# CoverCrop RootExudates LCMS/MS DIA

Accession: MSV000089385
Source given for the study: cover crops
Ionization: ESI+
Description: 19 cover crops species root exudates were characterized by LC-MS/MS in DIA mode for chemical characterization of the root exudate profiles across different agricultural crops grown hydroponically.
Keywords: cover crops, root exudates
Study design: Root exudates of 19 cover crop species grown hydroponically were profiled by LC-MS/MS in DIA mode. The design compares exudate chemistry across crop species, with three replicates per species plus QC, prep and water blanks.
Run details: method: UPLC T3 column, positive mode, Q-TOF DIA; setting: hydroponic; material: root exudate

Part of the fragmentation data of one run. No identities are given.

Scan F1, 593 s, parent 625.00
Very strong, > 50 %: 371.1629,515.2614
Strong, 20–50 %: 201.0471,278.2481,279.0946,282.2208,284.2362,290.2483,294.2212,296.2376,298.2518,310.2527,314.2851,316.2999,326.2840,328.3005,497.2728,623.3049

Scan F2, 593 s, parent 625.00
Very strong, > 50 %: 294.2223,316.3002,328.3002,371.1632,515.2626
Strong, 20–50 %: 201.0466,278.2473,279.0945,282.2220,284.2372,290.2479,296.2375,298.2526,310.2537,314.2837,326.2847,497.2744,623.3041

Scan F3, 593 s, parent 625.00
Very strong, > 50 %: 278.2477,279.0953,282.2223,284.2367,290.2489,294.2219,296.2366,298.2520,308.2362,310.2526,314.2844,316.2998,326.2846,328.3003,330.3153,371.1630,497.2732,515.2617

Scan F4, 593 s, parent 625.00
Very strong, > 50 %: 278.2483,279.0937,282.2219,284.2374,290.2483,294.2216,296.2379,310.2531,314.2848,316.3009,319.2219,326.2852,328.3008,371.1633,497.2740,513.2470,515.2619,516.4420

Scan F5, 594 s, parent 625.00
Very strong, > 50 %: 201.0472,278.2482,279.0940,282.2218,284.2370,290.2480,294.2218,296.2378,298.2536,310.2535,314.2846,316.3006,319.2214,326.2849,328.2998,371.1626,497.2736,516.4413

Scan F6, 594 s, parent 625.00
Very strong, > 50 %: 201.0469,278.2483,279.0938,282.2216,284.2361,290.2486,294.2220,296.2370,298.2520,310.2527,314.2849,316.3010,319.2213,326.2852,328.3002,371.1629,497.2729,516.4414

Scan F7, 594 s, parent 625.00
Very strong, > 50 %: 201.0469,278.2488,279.0941,282.2220,284.2367,290.2478,294.2219,296.2375,298.2525,308.2380,310.2533,314.2846,319.2220,326.2854,328.3011,371.1636,497.2722,551.2817

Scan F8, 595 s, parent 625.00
Very strong, > 50 %: 201.0473,278.2490,279.0947,282.2224,284.2376,290.2488,294.2222,296.2369,298.2525,310.2531,314.2845,319.2224,326.2851,328.3012,340.3002,371.1639,497.2738,551.2845

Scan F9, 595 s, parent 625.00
Very strong, > 50 %: 201.0470,228.2328,278.2483,279.0941,282.2217,284.2378,290.2489,294.2221,296.2382,298.2517,308.2378,314.2849,319.2214,326.2853,327.2515,328.3005,371.1633,551.2831

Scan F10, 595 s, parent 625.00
Very strong, > 50 %: 201.0468,228.2327,278.2478,279.0942,282.2227,284.2375,290.2477,294.2217,296.2375,314.2840,319.2230,324.3267,326.2851,327.2516,328.3008,371.1638,551.2836,589.3129

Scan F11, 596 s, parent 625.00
Very strong, > 50 %: 228.2320,324.3267
Strong, 20–50 %: 276.1757,278.2487,279.0948,284.2380,290.2487,294.2221,296.2365,308.2376,314.2845,319.2234,326.2847,327.2518,328.3006,371.1632,551.2836,589.3135

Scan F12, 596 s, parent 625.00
Very strong, > 50 %: 324.3265
Strong, 20–50 %: 228.2334,276.1762,278.2479,279.0956,284.2373,290.2484,294.2217,296.2373,308.2378,314.2843,319.2230,326.2849,327.2510,328.3000,371.1630,551.2841,589.3145

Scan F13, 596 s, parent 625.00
Very strong, > 50 %: 324.3271
Strong, 20–50 %: 228.2328,276.1754,278.2482,279.0942,290.2494,296.2374,314.2852,319.2218,325.3297,327.2516,328.3007,371.1639,551.2851,589.3154
Medium, 5–20 %: 201.0473,308.2373,326.2846

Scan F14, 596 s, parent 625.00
Very strong, > 50 %: 324.3268
Strong, 20–50 %: 228.2332,276.1758,278.2491,290.2493,296.2381,314.2853,319.2225,325.3303,328.3012,371.1636,551.2848
Medium, 5–20 %: 105.0709,279.0947,308.2379,326.2849,327.2513,589.3148

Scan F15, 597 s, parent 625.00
Very strong, > 50 %: 324.3266,371.1636
Strong, 20–50 %: 105.0704,201.0470,228.2323,276.1757,278.2484,279.0948,290.2486,296.2375,308.2380,314.2852,319.2225,326.2854,327.2502,328.3008,340.3009,551.2842

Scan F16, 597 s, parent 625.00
Very strong, > 50 %: 319.2236,324.3265,371.1635
Strong, 20–50 %: 105.0704,201.0476,268.2068,276.1763,278.2487,279.0943,290.2491,296.2383,308.2375,314.2848,326.2849,328.2999,365.1476,526.2824,551.2863

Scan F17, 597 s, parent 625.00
Very strong, > 50 %: 324.3270,371.1633
Strong, 20–50 %: 105.0702,201.0470,276.1761,278.2487,279.0950,290.2492,296.2380,314.2857,319.2231,326.2850,328.3005,365.1465,443.2984,526.2827,548.2968,551.2850

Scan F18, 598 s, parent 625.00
Very strong, > 50 %: 371.1637
Strong, 20–50 %: 105.0702,276.1761,278.2492,279.0948,290.2492,296.2385,319.2231,324.3272,328.3001,365.1474,526.2840,548.2959,551.2858
Medium, 5–20 %: 201.0473,372.1679,443.2990,570.3104

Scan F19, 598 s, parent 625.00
Very strong, > 50 %: 371.1636
Strong, 20–50 %: 105.0705,278.2490,290.2493,324.3274,328.3003,365.1461,548.2970,570.3082
Medium, 5–20 %: 201.0476,279.0948,296.2375,319.2224,326.2857,339.1590,372.1673,551.2856,592.3226

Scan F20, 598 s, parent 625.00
Very strong, > 50 %: 324.3266,371.1630
Strong, 20–50 %: 105.0705,365.1458,527.2644
Medium, 5–20 %: 201.0475,278.2483,279.0950,290.2486,316.3003,325.3297,328.2997,339.1584,371.2745,372.1671,548.2952,570.3090,592.3222

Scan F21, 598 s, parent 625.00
Very strong, > 50 %: 324.3268,371.1630
Strong, 20–50 %: 325.3301,365.1461
Medium, 5–20 %: 105.0701,201.0473,278.2488,279.0946,290.2483,328.2997,339.1597,371.2759,372.1665,406.1742,507.3836,527.2634,529.3646,592.3213

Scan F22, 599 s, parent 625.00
Very strong, > 50 %: 324.3264
Strong, 20–50 %: 325.3302,371.1631,529.3648
Medium, 5–20 %: 105.0700,201.0477,206.0466,278.2483,290.2487,296.2381,328.2995,339.1591,365.1463,371.2756,372.1659,406.1730,507.3834,527.2626

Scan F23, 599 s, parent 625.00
Very strong, > 50 %: 324.3268
Strong, 20–50 %: 325.3301,371.1635
Medium, 5–20 %: 105.0705,206.0469,365.1466,507.3836,527.2639,529.3649,530.3681
Weak, ≤ 5 %: 201.0469,278.2495,290.2487,328.3003,339.1600,371.2760,372.1666,508.3870

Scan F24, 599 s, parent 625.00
Very strong, > 50 %: 324.3267
Strong, 20–50 %: 325.3297,371.1633,529.3650
Medium, 5–20 %: 105.0704,206.0463,365.1468,507.3828,527.2643,530.3684
Weak, ≤ 5 %: 278.2493,290.2488,508.3864

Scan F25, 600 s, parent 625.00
Very strong, > 50 %: 324.3266
Strong, 20–50 %: 325.3303,371.1635,529.3653
Medium, 5–20 %: 105.0703,206.0464,365.1462,504.2696,507.3837,526.2828,527.2650,530.3686
Weak, ≤ 5 %: 278.2484,290.2484,372.1674,508.3868,531.3564,548.2958

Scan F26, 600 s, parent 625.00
Very strong, > 50 %: 324.3266
Strong, 20–50 %: 325.3299,371.1634,529.3649
Medium, 5–20 %: 105.0703,206.0465,278.2483,365.1468,504.2696,507.3834,526.2824,526.7851,527.2686,530.3682,531.3546,548.2963,548.7981,570.3096

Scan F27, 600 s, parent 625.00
Very strong, > 50 %: 324.3269
Strong, 20–50 %: 105.0704,325.3297,371.1634,526.2827,529.3654,548.2960
Medium, 5–20 %: 365.1465,415.3034,504.2701,507.3836,526.7852,527.2706,531.3531,548.7979,570.3088,570.8110,592.3215

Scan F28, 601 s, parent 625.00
Very strong, > 50 %: 105.0704,324.3268,371.1634
Strong, 20–50 %: 325.3302,365.1464,415.3038,504.2697,526.2827,526.7831,527.2690,548.2950,548.7976,570.3088,570.8094,592.3221,592.8227,614.3348
Medium, 5–20 %: 529.3652

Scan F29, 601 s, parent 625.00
Very strong, > 50 %: 105.0705,371.1634,570.3096
Strong, 20–50 %: 324.3266,365.1463,415.3031,526.2823,527.2699,548.2954,548.7980,570.8096,592.3214,592.8231,614.3350,614.8366
Medium, 5–20 %: 258.1286,504.2696,526.7841

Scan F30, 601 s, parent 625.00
Very strong, > 50 %: 105.0703,371.1633
Strong, 20–50 %: 365.1462,415.3036,526.2821,548.2955,548.7975,570.3093,570.8102,575.3771,592.3219,592.8239,614.3346,614.8366
Medium, 5–20 %: 258.1288,324.3268,372.1662,527.2672

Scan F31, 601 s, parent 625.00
Very strong, > 50 %: 105.0704,371.1633
Strong, 20–50 %: 365.1467,415.3034,548.2958,570.3088,570.8108,575.3774,592.3218,592.8245,614.3343,614.8369
Medium, 5–20 %: 290.2491,372.1671,526.2825,527.2657,548.7965,619.4037

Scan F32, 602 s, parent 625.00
Very strong, > 50 %: 371.1637
Strong, 20–50 %: 105.0704,365.1464,570.3083,575.3771,592.3226,592.8237,614.3347,614.8373,619.4034
Medium, 5–20 %: 278.2494,296.2380,372.1671,415.3035,433.2563,483.3686,548.2968,570.8105

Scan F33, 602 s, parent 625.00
Very strong, > 50 %: 371.1633
Strong, 20–50 %: 105.0700,365.1466,433.2557,459.3293,483.3683,592.3214,614.3350,619.4025
Medium, 5–20 %: 278.2488,290.2486,296.2381,328.3011,372.1664,551.2841,570.3086,592.8235,614.8360

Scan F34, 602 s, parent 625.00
Very strong, > 50 %: 371.1634,483.3687
Strong, 20–50 %: 105.0703,365.1474,433.2566,459.3306,484.3728,619.4028
Medium, 5–20 %: 227.2021,278.2488,290.2488,296.2376,328.3001,360.3634,372.1676,551.2839,592.3238,614.3350

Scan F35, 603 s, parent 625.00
Very strong, > 50 %: 371.1634,483.3688
Strong, 20–50 %: 365.1465,433.2569,459.3297,484.3716,619.4027
Medium, 5–20 %: 105.0705,227.2011,278.2490,290.2485,296.2372,328.2999,330.3166,360.3634,372.1672,455.3743,551.2834

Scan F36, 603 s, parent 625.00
Very strong, > 50 %: 371.1636,483.3688
Strong, 20–50 %: 365.1467,433.2574,459.3304,484.3720,551.2839
Medium, 5–20 %: 201.0473,227.2012,278.2489,290.2482,296.2375,328.3010,330.3169,360.3634,372.1676,615.3170,619.4025

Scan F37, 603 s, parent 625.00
Very strong, > 50 %: 371.1632,483.3686
Strong, 20–50 %: 365.1460,433.2567,484.3719,551.2841
Medium, 5–20 %: 227.2011,278.2486,290.2485,296.2365,328.3008,330.3160,360.3629,372.1673,459.3288,503.3544,527.2628,615.3155

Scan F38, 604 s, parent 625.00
Very strong, > 50 %: 371.1631,483.3688
Strong, 20–50 %: 330.3159,365.1464,433.2570,484.3723,503.3557,527.2628,551.2843,615.3160
Medium, 5–20 %: 227.2009,258.1288,278.2486,279.0945,290.2486,296.2377,328.3007,372.1672

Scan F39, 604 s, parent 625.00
Very strong, > 50 %: 371.1635,483.3691
Strong, 20–50 %: 290.2491,330.3163,365.1466,503.3560,527.2629,551.2843,615.3154
Medium, 5–20 %: 258.1286,278.2488,296.2377,328.3011,372.1668,433.2564,477.2840,484.3720,529.2778

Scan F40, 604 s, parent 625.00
Very strong, > 50 %: 371.1636,527.2624
Strong, 20–50 %: 330.3162,365.1466,483.3689,503.3565,551.2842,615.3151
Medium, 5–20 %: 258.1288,278.2486,290.2488,296.2377,328.2999,372.1677,395.1842,433.2570,477.2835,528.2665

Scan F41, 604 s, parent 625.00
Very strong, > 50 %: 371.1644,527.2639
Strong, 20–50 %: 330.3171,365.1477,395.1852,477.2846,528.2687,551.2858
Medium, 5–20 %: 84.9601,258.1303,278.2494,290.2492,372.1686,393.2052,483.3708,503.3566,529.2778,615.3188

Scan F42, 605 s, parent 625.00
Very strong, > 50 %: 371.1638,527.2625
Strong, 20–50 %: 330.3163,365.1471,393.2046,395.1846,477.2839,528.2662,551.2830,615.3152
Medium, 5–20 %: 258.1288,278.2486,290.2484,372.1677,443.2085,503.3571,529.2755,547.3818

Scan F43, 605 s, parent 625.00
Very strong, > 50 %: 371.1631,393.2045,527.2622
Strong, 20–50 %: 365.1462,395.1842,477.2827,528.2665,551.2838
Medium, 5–20 %: 278.2490,290.2487,296.2380,328.3001,330.3164,372.1665,443.2079,529.2741,547.3827,615.3145

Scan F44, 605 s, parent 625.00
Very strong, > 50 %: 371.1637,393.2046,527.2626
Strong, 20–50 %: 365.1466,395.1850,477.2837,528.2662,551.2838
Medium, 5–20 %: 278.2477,280.3002,290.2489,328.3008,372.1672,394.2083,443.2068,529.2756,547.3821,615.3148

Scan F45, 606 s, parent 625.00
Very strong, > 50 %: 371.1636,393.2045,527.2626
Strong, 20–50 %: 280.3011,365.1465,395.1855,528.2662
Medium, 5–20 %: 278.2486,290.2487,328.3007,372.1673,394.2077,443.2113,477.2834,547.3823,551.2839,591.4084,615.3148

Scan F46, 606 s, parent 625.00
Very strong, > 50 %: 371.1637,393.2045,527.2625
Strong, 20–50 %: 240.2691,280.3008,528.2662
Medium, 5–20 %: 278.2489,290.2485,328.3008,346.3477,365.1462,372.1675,394.2084,395.1859,477.2839,551.2839,591.4096,615.3159

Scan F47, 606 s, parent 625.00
Very strong, > 50 %: 393.2041,527.2621
Strong, 20–50 %: 240.2695,280.3007,371.1635,528.2664
Medium, 5–20 %: 241.2731,278.2490,290.2484,328.3000,365.1460,372.1671,394.2075,395.1868,477.2831,551.2841,591.4082,615.3157

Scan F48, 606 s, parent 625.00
Very strong, > 50 %: 240.2694,527.2625
Strong, 20–50 %: 280.3005,371.1635,393.2040,528.2661
Medium, 5–20 %: 241.2724,278.2481,290.2480,328.3007,365.1467,394.2081,404.3894,441.2261,477.2832,521.3102,551.2836,615.3150

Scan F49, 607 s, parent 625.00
Very strong, > 50 %: 240.2693,527.2623
Strong, 20–50 %: 280.3004,371.1635,393.2037,528.2659
Medium, 5–20 %: 241.2730,278.2481,290.2485,310.2536,328.3007,365.1465,372.1669,404.3888,441.2269,477.2818,521.3090,551.2834

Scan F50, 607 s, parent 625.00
Very strong, > 50 %: 240.2690,527.2617
Strong, 20–50 %: 371.1632,528.2653
Medium, 5–20 %: 201.0473,241.2722,278.2483,280.2999,290.2480,328.3001,365.1460,372.1671,393.2047,404.3887,441.2263,521.3088,551.2830,615.3139

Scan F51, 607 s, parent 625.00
Very strong, > 50 %: 240.2694,527.2622
Strong, 20–50 %: 371.1633,528.2656
Medium, 5–20 %: 241.2725,278.2479,279.0947,280.3007,290.2481,296.2373,328.3016,365.1465,372.1669,404.3892,441.2264,521.3096,551.2839,615.3148

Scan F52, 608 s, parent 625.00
Very strong, > 50 %: 240.2694,527.2623
Strong, 20–50 %: 371.1634,528.2657
Medium, 5–20 %: 201.0478,241.2725,278.2484,279.0941,290.2487,296.2386,310.2533,328.3013,365.1463,372.1667,441.2263,521.3086,551.2838,615.3156

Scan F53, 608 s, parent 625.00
Very strong, > 50 %: 371.1637,527.2625
Strong, 20–50 %: 240.2694,528.2660
Medium, 5–20 %: 201.0473,278.2488,279.0949,290.2487,310.2527,328.3016,330.3161,365.1465,372.1666,441.2265,521.3094,529.2726,551.2838,615.3148

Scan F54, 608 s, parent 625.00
Very strong, > 50 %: 371.1634,527.2624
Strong, 20–50 %: 330.3162,528.2655
Medium, 5–20 %: 240.2695,278.2491,279.0956,290.2489,296.2385,310.2538,328.3013,365.1465,372.1673,441.2264,521.3097,529.2733,565.3336,615.3146

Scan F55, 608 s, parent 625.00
Very strong, > 50 %: 330.3164,371.1633,527.2623
Strong, 20–50 %: 528.2656
Medium, 5–20 %: 133.1006,240.2696,278.2493,290.2487,310.2535,328.3015,331.3196,365.1461,372.1670,441.2269,494.4366,521.3094,529.2736,615.3158

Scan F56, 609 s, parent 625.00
Very strong, > 50 %: 330.3159,371.1633,527.2620
Strong, 20–50 %: 494.4362,528.2662
Medium, 5–20 %: 278.2483,279.0946,290.2486,296.2373,310.2529,328.3008,331.3195,365.1463,372.1669,495.4399,529.2726,565.3344,615.3144

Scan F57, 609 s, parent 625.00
Very strong, > 50 %: 330.3162,527.2624
Strong, 20–50 %: 331.3199,371.1635,494.4363,528.2658
Medium, 5–20 %: 201.0469,242.2486,278.2495,290.2490,296.2383,310.2532,328.3011,365.1470,495.4399,529.2733,565.3336,615.3142

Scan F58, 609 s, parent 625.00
Very strong, > 50 %: 330.3158,527.2624
Strong, 20–50 %: 331.3193,371.1631,494.4364,528.2660
Medium, 5–20 %: 242.2483,278.2488,290.2482,296.2384,310.2530,328.3008,365.1470,495.4391,529.2737,551.2847,565.3349,615.3151

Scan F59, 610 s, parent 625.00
Very strong, > 50 %: 330.3161,371.1635,527.2626
Strong, 20–50 %: 242.2485,494.4369,528.2658
Medium, 5–20 %: 201.0473,278.2487,290.2491,296.2377,310.2536,328.3007,331.3192,365.1466,495.4400,529.2725,565.3343,615.3156

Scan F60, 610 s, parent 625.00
Very strong, > 50 %: 330.3162,371.1630,527.2621
Strong, 20–50 %: 242.2484,494.4362,528.2656
Medium, 5–20 %: 274.1595,278.2484,279.0948,284.2383,290.2486,296.2375,310.2535,328.3005,331.3197,365.1465,529.2730,615.3143

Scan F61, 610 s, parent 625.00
Very strong, > 50 %: 371.1634,527.2623
Strong, 20–50 %: 242.2486,330.3159,528.2662,615.3151
Medium, 5–20 %: 274.1599,278.2483,279.0954,284.2383,290.2483,296.2384,310.2531,328.3000,365.1466,419.2775,494.4367,529.2737

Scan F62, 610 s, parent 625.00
Very strong, > 50 %: 527.2628
Strong, 20–50 %: 330.3164,371.1634,528.2664,615.3154
Medium, 5–20 %: 201.0476,242.2487,274.1603,278.2493,284.2385,290.2493,296.2381,308.2378,310.2541,328.3005,365.1472,419.2773,443.2408

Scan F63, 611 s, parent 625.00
Very strong, > 50 %: 527.2621
Strong, 20–50 %: 371.1633,419.2770,528.2657,615.3140
Medium, 5–20 %: 201.0466,274.1597,278.2487,279.0948,290.2483,296.2385,310.2526,327.0789,328.2998,330.3157,365.1462,410.3788,443.2397

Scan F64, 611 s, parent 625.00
Very strong, > 50 %: 527.2620
Strong, 20–50 %: 371.1631,528.2659,615.3144
Medium, 5–20 %: 201.0464,278.2474,279.0937,290.2476,296.2375,308.2378,310.2534,328.2998,330.3168,410.3789,419.2768,443.2411,515.2635,616.3187

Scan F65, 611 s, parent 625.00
Very strong, > 50 %: 527.2621
Strong, 20–50 %: 371.1638,528.2661,615.3143
Medium, 5–20 %: 201.0475,278.2480,279.0944,290.2487,296.2383,298.2537,308.2378,310.2529,328.3006,410.3784,419.2768,443.2406,515.2624,616.3173

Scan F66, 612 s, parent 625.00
Very strong, > 50 %: 527.2623
Strong, 20–50 %: 528.2656,615.3156
Medium, 5–20 %: 201.0469,278.2488,279.0944,290.2488,296.2379,298.2523,308.2379,310.2525,328.3009,371.1642,419.2765,443.2406,463.3031,529.2720,616.3192

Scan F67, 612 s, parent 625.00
Very strong, > 50 %: 527.2623
Strong, 20–50 %: 528.2656,615.3146
Medium, 5–20 %: 201.0477,278.2478,279.0945,290.2486,296.2376,298.2531,308.2387,310.2522,328.2999,340.3010,371.1648,419.2764,443.2401,463.3038,616.3185

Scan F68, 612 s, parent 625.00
Very strong, > 50 %: 527.2621
Strong, 20–50 %: 528.2663
Medium, 5–20 %: 187.1129,201.0474,278.2482,279.0949,290.2482,296.2379,298.2531,308.2373,310.2530,328.3005,340.3013,371.1656,419.2768,443.2409,463.3039,615.3143

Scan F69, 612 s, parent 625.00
Very strong, > 50 %: 527.2624
Strong, 20–50 %: 463.3033,528.2658,615.3152
Medium, 5–20 %: 187.1125,201.0476,278.2488,279.0954,290.2490,296.2374,298.2529,310.2531,328.3006,340.3011,371.1673,419.2768,443.2413,529.2733

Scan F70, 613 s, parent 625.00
Very strong, > 50 %: 527.2626
Strong, 20–50 %: 371.1680,463.3029,528.2655,615.3140
Medium, 5–20 %: 201.0471,278.2484,279.0956,290.2487,296.2385,298.2527,310.2522,328.3010,342.3163,419.2772,443.2406,467.2059,507.3291

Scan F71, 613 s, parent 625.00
Very strong, > 50 %: 527.2623
Strong, 20–50 %: 371.1679,463.3035,528.2661,615.3154
Medium, 5–20 %: 201.0474,278.2487,279.0946,290.2481,296.2372,298.2532,310.2516,328.3003,386.3421,419.2784,443.2411,467.2056,507.3303

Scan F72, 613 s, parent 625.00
Very strong, > 50 %: 463.3029,527.2621
Strong, 20–50 %: 290.2479,328.3006,371.1661,386.3425,467.2050,507.3293,528.2655,550.4630,615.3140
Medium, 5–20 %: 201.0475,278.2479,279.0952,296.2387,310.2518,419.2766,443.2416

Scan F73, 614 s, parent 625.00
Very strong, > 50 %: 463.3030,527.2626
Strong, 20–50 %: 328.3005,371.1658,386.3420,467.2053,507.3293,528.2658,550.4628,615.3152
Medium, 5–20 %: 201.0475,278.2484,279.0944,290.2481,296.2382,310.2514,529.2761,551.3556

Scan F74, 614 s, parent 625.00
Very strong, > 50 %: 463.3032,507.3299,527.2625
Strong, 20–50 %: 328.3004,371.1646,386.3420,388.3949,467.2058,528.2661,550.4624,551.3560,615.3143
Medium, 5–20 %: 201.0475,278.2489,279.0947,290.2483,296.2379,310.2522
